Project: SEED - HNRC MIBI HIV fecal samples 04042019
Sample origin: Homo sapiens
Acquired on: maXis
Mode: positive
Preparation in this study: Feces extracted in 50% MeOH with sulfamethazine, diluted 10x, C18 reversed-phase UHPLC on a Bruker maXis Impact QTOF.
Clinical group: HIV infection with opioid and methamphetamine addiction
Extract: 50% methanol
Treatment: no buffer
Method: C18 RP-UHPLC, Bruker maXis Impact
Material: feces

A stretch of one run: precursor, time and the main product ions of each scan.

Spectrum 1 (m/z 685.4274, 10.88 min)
Ion m/z,I
685.4276,100

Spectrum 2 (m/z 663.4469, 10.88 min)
Ion m/z,I
495.2596,100
551.3220,52
607.3860,41
439.1980,32
496.2639,31
552.3271,29
608.3860,15
663.4454,15
440.2004,9
383.1326,8
553.3281,6

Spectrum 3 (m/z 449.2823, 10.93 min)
Ion m/z,I
449.2838,100
80.9463,11
447.2814,9
187.0350,7
90.9758,6
128.9512,5

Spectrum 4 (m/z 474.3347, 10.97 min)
Ion m/z,I
474.3357,100
208.0398,12
471.3240,8
209.0487,7
90.9752,4
132.9861,4
472.3235,4

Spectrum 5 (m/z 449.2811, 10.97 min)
Ion m/z,I
449.2829,100
187.0331,17
447.2872,5
158.9625,5
128.9523,5

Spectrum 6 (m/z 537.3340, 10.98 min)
Ion m/z,I
537.3320,100
282.2738,13
299.3044,5
283.2769,3
535.3749,2

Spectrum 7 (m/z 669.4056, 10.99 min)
Ion m/z,I
669.4106,100
216.9191,7
226.9474,7

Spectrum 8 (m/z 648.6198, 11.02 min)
Ion m/z,I
264.2643,100
265.2680,20
282.2749,18
630.6043,9
252.2646,9

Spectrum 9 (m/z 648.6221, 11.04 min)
Ion m/z,I
264.2647,100
265.2681,26
282.2740,24
252.2646,14
283.2799,7
630.6123,6
226.9468,5
612.6004,4

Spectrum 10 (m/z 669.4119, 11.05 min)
Ion m/z,I
669.4086,100
226.9483,16
158.9617,7
216.9185,5
210.8859,4

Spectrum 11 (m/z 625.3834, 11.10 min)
Ion m/z,I
622.0211,100
264.2654,77
625.3851,38
623.0234,26
265.2674,15
540.0003,11
282.2747,11
252.2661,8
604.6004,7
477.9814,6

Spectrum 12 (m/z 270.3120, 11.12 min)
Ion m/z,I
270.3119,100
186.2184,25
102.1269,8
184.2061,5
230.1347,5
